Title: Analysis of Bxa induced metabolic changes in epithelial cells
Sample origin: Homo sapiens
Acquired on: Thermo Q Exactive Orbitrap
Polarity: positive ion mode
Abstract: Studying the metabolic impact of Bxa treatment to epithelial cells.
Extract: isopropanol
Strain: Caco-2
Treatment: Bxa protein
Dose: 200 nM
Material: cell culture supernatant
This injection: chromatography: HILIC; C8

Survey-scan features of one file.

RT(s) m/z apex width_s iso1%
411 642.131 1.8e4 5 -
411 107.049 7.2e4 3 7
411 229.097 4.4e4 3 14
411 91.054 3.9e4 2 -
411 391.095 2.0e4 5 -
411 677.703 1.8e4 4 79
412 118.065 1.7e5 3 6
412 771.233 7.0e4 4 40
412 165.423 1.8e4 2 -
412 127.125 1.3e5 3 -
412 405.162 1.0e5 3 17
412 592.222 5.5e4 3 28
412 652.160 4.4e4 5 -
412 473.149 3.7e4 4 27
412 779.283 2.4e4 3 40
412 218.100 1.2e5 4 -
412 196.118 2.6e4 2 -
412 776.580 2.4e4 3 61
412 369.113 2.2e4 5 -
412 109.092 1.9e4 3 -
413 157.110 1.8e4 3 -
414 124.087 1.0e5 2 -
414 413.106 9.0e4 2 20
414 296.046 3.5e4 2 -
414 226.952 1.9e4 2 -
415 481.094 5.3e4 2 23
415 317.325 3.3e4 12 12
415 172.133 2.4e4 6 -
415 314.181 1.9e4 4 -
415 144.982 8.0e4 3 -
415 134.060 5.3e4 6 -
415 166.058 5.1e4 1 -
415 616.162 2.8e4 2 25
415 250.165 2.7e4 6 -
415 122.081 2.2e4 12 -
415 481.176 1.9e4 3 31
415 74.096 1.5e5 4 -
415 147.044 1.4e5 1 -
415 101.071 4.1e4 8 -
416 130.097 8.1e4 5 -
416 318.191 6.0e4 4 -
417 119.049 1.8e5 2 8
417 610.175 7.5e4 4 29
417 406.132 3.3e4 3 20
417 121.065 1.8e4 4 -
417 95.049 3.9e4 4 -
417 568.162 2.4e4 6 -
417 385.137 1.9e4 3 -
417 367.110 1.8e4 4 16
417 91.054 4.9e4 3 -
417 83.060 4.5e4 4 -
417 183.078 2.8e4 3 -
418 316.321 1.5e5 11 -
418 166.058 1.4e5 2 7
418 146.165 1.9e4 9 -
418 102.128 1.3e5 5 -
418 262.180 3.8e4 12 -
418 130.086 2.1e4 12 -
418 158.154 2.0e4 4 -
418 203.081 9.9e4 4 -
419 497.089 1.9e5 6 21
419 124.087 1.7e5 6 -
419 199.004 1.1e5 2 -
419 365.278 2.7e4 6 21
419 690.116 1.8e4 6 -
419 267.145 5.8e4 3 -
419 700.145 2.5e4 3 32
420 102.128 1.4e5 1 7
420 294.033 8.3e4 4 13
420 565.076 2.8e4 2 17
420 362.020 1.2e5 4 12
420 481.094 2.5e4 4 23
420 199.004 1.5e5 2 6
420 144.982 7.9e4 3 -
421 171.185 4.1e4 11 13
421 430.008 2.6e4 4 17
421 570.458 2.1e4 13 -
421 102.128 1.4e5 3 -
421 203.081 1.4e5 5 9
421 171.993 1.4e5 5 5
421 158.027 8.4e4 13 -
421 158.964 3.5e4 3 -
421 482.406 3.2e4 12 -
421 128.071 3.0e4 13 -
421 526.432 2.7e4 12 -
421 438.379 2.4e4 12 -
421 202.078 3.7e4 29 -
421 346.025 2.9e4 5 -
421 146.081 2.1e4 30 -
422 226.952 1.4e5 4 4
422 608.386 4.0e4 4 33
422 128.107 2.9e4 11 -
422 362.927 2.4e4 3 -
422 90.977 1.9e4 5 -
422 83.060 5.5e4 4 -
422 167.154 2.7e4 11 -
422 185.115 1.8e4 6 -
422 150.128 1.8e5 3 9
422 74.096 1.7e5 9 -
422 176.066 1.0e5 1 -
422 144.982 9.2e4 3 -
422 216.923 2.2e4 4 -
422 319.025 2.1e4 3 -
422 231.116 1.9e4 21 -
423 228.069 1.9e4 12 -
423 134.060 4.2e4 5 -
423 296.046 3.8e4 2 -
423 250.178 3.1e4 3 -
424 210.050 6.5e4 6 10
424 380.028 2.4e4 4 -
424 448.016 1.8e4 2 -
424 454.111 4.0e4 4 20
424 533.105 3.3e4 6 19
424 379.122 2.6e4 5 17
424 447.110 2.1e4 4 17
424 363.127 1.8e4 3 -
425 203.081 8.5e4 4 -
425 203.053 2.2e4 4 -
425 367.122 2.2e4 3 -
425 313.044 1.9e4 6 -
426 550.207 5.1e4 5 -
426 329.143 1.8e5 5 12
426 482.220 2.6e4 3 23
426 205.068 2.4e4 4 -
427 397.130 8.0e4 4 15
427 237.087 1.8e4 4 -
427 799.669 8.7e4 4 -
427 244.053 8.2e4 6 -
427 465.118 7.3e4 6 19
427 618.194 2.9e4 5 27
427 406.132 1.8e4 4 17
428 196.170 1.6e5 3 -
428 192.159 4.8e4 4 9
428 132.108 1.8e4 4 -
428 761.653 1.8e4 4 40
428 773.654 4.0e4 4 47
428 783.637 2.8e4 3 49
428 568.163 2.7e4 2 -
429 102.128 8.3e4 8 -
429 302.197 2.2e4 3 -
429 527.159 1.9e4 7 -
429 170.077 1.7e4 2 -
429 134.060 2.3e4 4 -
429 795.636 1.7e4 3 39
430 781.620 3.1e4 3 51
430 250.178 2.2e4 3 -
430 170.085 2.0e4 3 -
430 359.039 1.9e4 3 -
430 74.096 1.6e5 5 4
430 759.638 8.3e4 4 52
430 102.055 5.6e4 4 -
430 337.057 1.9e4 3 -
430 604.076 6.3e4 3 16
430 536.089 5.1e4 2 18
430 501.031 4.6e4 4 -
430 530.072 2.1e4 2 -
430 707.122 2.0e4 2 29
430 358.208 1.9e4 4 -
431 433.043 1.7e5 3 10
431 262.010 1.3e5 4 8
431 757.622 3.8e4 4 46
431 87.026 3.4e4 3 -
431 672.064 2.1e4 3 21
431 148.043 1.8e4 4 -
431 329.997 1.9e5 5 -
431 654.107 1.7e4 5 -
432 586.120 3.6e4 5 -
432 518.132 2.1e4 3 -
432 483.074 4.1e4 8 16
432 347.099 1.1e5 6 15
432 415.087 6.6e4 4 13
433 500.176 1.8e4 3 -
433 568.163 3.4e4 5 21
434 133.099 3.5e4 5 -
434 87.093 2.0e4 3 -
434 636.151 2.0e4 5 23
434 329.143 1.9e5 5 13
434 156.077 1.6e5 3 7
434 397.130 7.8e4 4 13
434 753.588 6.0e4 4 42
434 482.220 2.1e4 4 -
435 550.207 4.9e4 4 28
435 727.573 2.7e4 3 48
435 80.049 2.2e4 5 -
435 705.591 9.4e4 3 49
435 729.591 1.1e5 4 46
435 152.071 1.1e5 4 -
435 618.194 3.9e4 4 25
435 751.573 2.3e4 4 54
435 703.283 1.8e4 3 27
436 465.118 9.8e4 4 14
436 244.053 9.7e4 6 -
436 533.105 4.4e4 6 17
436 686.181 1.8e4 3 31
436 717.591 5.7e4 3 45
436 221.026 4.1e4 3 -
436 199.044 2.2e4 3 -
437 203.081 9.5e4 9 -
437 192.159 2.9e4 3 -
437 124.087 1.7e4 3 -
437 228.196 3.9e4 6 -
437 262.180 2.7e4 6 -
437 739.573 1.9e4 3 37
437 133.032 1.3e5 3 -
437 146.092 9.0e4 2 7
438 102.128 9.2e4 2 6
438 114.066 1.9e4 6 -
438 183.074 8.7e4 1 5
438 161.092 7.7e4 3 9
438 144.982 5.7e4 6 -
438 144.065 4.9e4 2 -
438 78.175 3.6e4 3 -
438 522.203 3.2e4 3 20
438 296.046 3.0e4 2 -
438 146.980 3.0e4 5 -
438 78.176 2.6e4 4 -
438 134.060 2.4e4 5 16
439 793.545 1.5e5 2 42
439 118.086 6.0e4 5 -
439 380.029 5.8e4 7 11
439 726.059 5.1e4 2 23
439 165.113 4.5e4 5 10
439 171.186 3.3e4 6 -
439 100.112 2.6e4 6 -
439 601.093 2.0e4 4 27
439 258.109 1.9e4 3 -
439 759.551 1.9e4 1 79
439 102.128 9.1e4 2 -
439 448.016 9.1e4 4 11
439 516.003 7.1e4 3 11
439 723.542 4.5e4 4 -
439 583.991 3.7e4 6 17
439 651.978 3.2e4 3 -
439 527.159 2.9e4 4 26
439 130.159 1.8e4 7 -
439 173.201 1.7e4 5 -
439 74.096 1.5e5 2 5
439 701.560 1.3e5 3 46
439 133.105 9.3e4 3 -
439 787.953 2.3e4 2 -
439 719.966 2.3e4 3 23
439 124.087 1.8e4 2 -
440 689.560 4.6e4 3 37
440 402.234 2.3e4 2 -
440 123.084 1.7e5 2 13
440 724.546 2.6e4 3 -
440 711.542 2.1e4 3 52
440 407.189 1.9e4 2 -
441 70.542 4.5e4 2 -
441 158.959 3.0e4 4 -
442 185.115 1.3e5 9 -
442 270.978 8.5e4 6 8
442 704.868 7.8e4 5 12
442 600.883 4.9e4 5 17
442 635.378 3.7e4 3 -
443 144.063 9.6e4 4 -
443 669.372 6.1e4 5 55
443 225.892 2.5e4 6 -
443 608.877 1.9e4 12 -
443 236.072 1.3e5 6 8
443 70.542 7.1e4 5 -
443 70.542 5.9e4 5 -
443 78.096 5.0e4 5 -
443 85.650 3.7e4 5 -
443 216.923 3.2e4 6 -
443 85.651 3.1e4 5 -
443 406.953 2.5e4 5 -
443 540.890 2.5e4 11 -
443 474.940 2.3e4 6 -
443 93.204 2.0e4 5 -
443 771.353 1.1e5 4 11
443 703.366 9.6e4 4 13
443 737.359 9.1e4 5 51
443 135.003 6.6e4 6 -
443 227.160 2.2e4 4 -
443 173.453 2.1e4 5 -
444 78.096 4.2e4 5 -
444 472.903 2.4e4 8 -
444 157.084 1.8e4 6 -
445 362.914 5.7e4 4 -
445 226.966 4.0e4 3 -
445 294.930 2.2e4 5 -
445 663.058 2.9e4 3 28
445 619.094 3.3e4 4 26
445 226.741 1.8e4 5 -
446 597.112 4.6e4 4 -
446 641.076 2.7e4 3 31
446 226.936 4.1e4 5 -
447 192.063 2.5e4 4 -
447 196.170 1.4e5 3 -
448 250.178 4.4e4 4 14
448 162.050 4.3e4 1 -
448 377.080 4.1e4 2 -
448 355.098 3.4e4 2 -
448 289.090 3.4e4 2 -
448 284.134 3.1e4 2 -
448 451.216 2.3e4 2 21
448 446.260 2.1e4 2 -
448 333.116 1.2e5 2 13
448 328.161 1.1e5 2 11
448 495.242 3.7e4 2 20
448 445.067 2.6e4 2 -
449 421.106 1.7e5 2 16
449 171.084 9.6e4 4 -
449 172.094 7.3e4 4 -
449 490.286 4.0e4 2 24
449 165.113 3.2e4 4 -
449 261.145 2.7e4 3 -
449 469.040 1.9e4 3 27
449 372.187 1.8e5 2 14
449 377.142 1.8e5 2 15
449 399.124 8.2e4 2 14
449 557.081 4.1e4 2 22
449 202.180 3.6e4 3 14
449 421.169 1.7e5 2 16
449 174.124 1.2e5 2 6
449 465.132 1.0e5 2 15
449 171.085 8.7e4 1 8
449 533.120 7.3e4 2 17
449 379.070 4.4e4 3 17
449 357.088 4.3e4 3 20
449 601.107 3.1e4 2 -
449 539.268 2.6e4 2 25
449 274.201 2.1e4 3 -
449 772.394 2.0e4 3 -
450 416.213 1.8e5 2 16
450 443.150 6.3e4 2 17
450 534.312 3.6e4 2 22
450 329.146 2.6e4 2 -
450 447.058 2.6e4 3 -
450 351.128 2.5e4 2 -
450 460.239 1.2e5 2 21
450 465.195 9.8e4 2 20
450 487.177 4.1e4 2 18
450 569.975 1.7e5 7 13
450 637.963 1.2e5 4 14
450 705.950 7.4e4 3 16
450 773.937 5.6e4 3 17
451 126.136 1.4e5 1 -
451 777.023 4.1e4 5 -
451 141.066 2.8e4 2 -
451 641.049 1.2e5 4 18
451 709.036 6.4e4 5 21
451 780.109 5.2e4 4 25
451 713.665 2.4e4 3 28
451 504.266 2.3e4 3 21
451 610.141 1.9e4 3 -
451 644.135 1.9e5 4 19
451 576.147 1.9e5 4 20
451 712.122 8.9e4 4 24
451 783.195 7.2e4 3 25
451 679.671 2.9e4 3 59
451 196.097 2.6e4 2 -
451 747.659 2.1e4 3 -
451 678.128 1.9e4 4 54
452 715.208 1.4e5 3 22
452 786.281 3.5e4 3 30
452 611.684 3.0e4 3 43
452 715.710 2.1e4 3 -
452 508.160 1.8e5 4 18
452 647.221 1.1e5 3 19
452 440.172 8.2e4 4 -
452 645.678 4.4e4 3 39
452 681.214 3.6e4 3 59
452 749.202 2.9e4 3 56
452 124.100 2.3e4 4 -
452 750.745 2.1e4 3 76
452 784.738 2.1e4 3 69
452 579.233 2.0e4 4 -
452 575.130 9.2e4 8 28
452 685.239 2.1e4 3 56
453 513.124 4.0e4 4 -
453 652.185 3.7e4 3 21
453 723.258 2.8e4 3 36
453 753.227 1.8e4 2 56
453 683.696 1.8e4 2 -
453 309.162 9.0e4 3 9
453 377.149 5.9e4 4 12
453 238.088 4.2e4 4 -
453 516.210 3.3e4 4 19
453 655.271 2.3e4 3 26
453 649.703 1.9e4 2 -
453 315.127 1.8e4 6 -
454 306.075 1.8e5 4 7
454 445.137 5.8e4 3 -
454 584.198 3.0e4 4 27
454 162.054 3.0e4 4 -
454 442.050 2.9e4 4 20
454 374.063 2.8e4 5 -
454 581.111 2.6e4 4 21
454 510.038 2.4e4 4 -
455 165.113 3.1e4 7 -
455 134.117 2.6e4 4 -
455 192.061 2.5e4 3 -
455 353.135 2.2e4 4 21
455 171.084 1.2e5 3 -
455 162.076 4.3e4 9 -
455 150.058 3.8e4 15 -
455 228.196 2.2e4 12 -
455 326.146 1.8e4 3 -
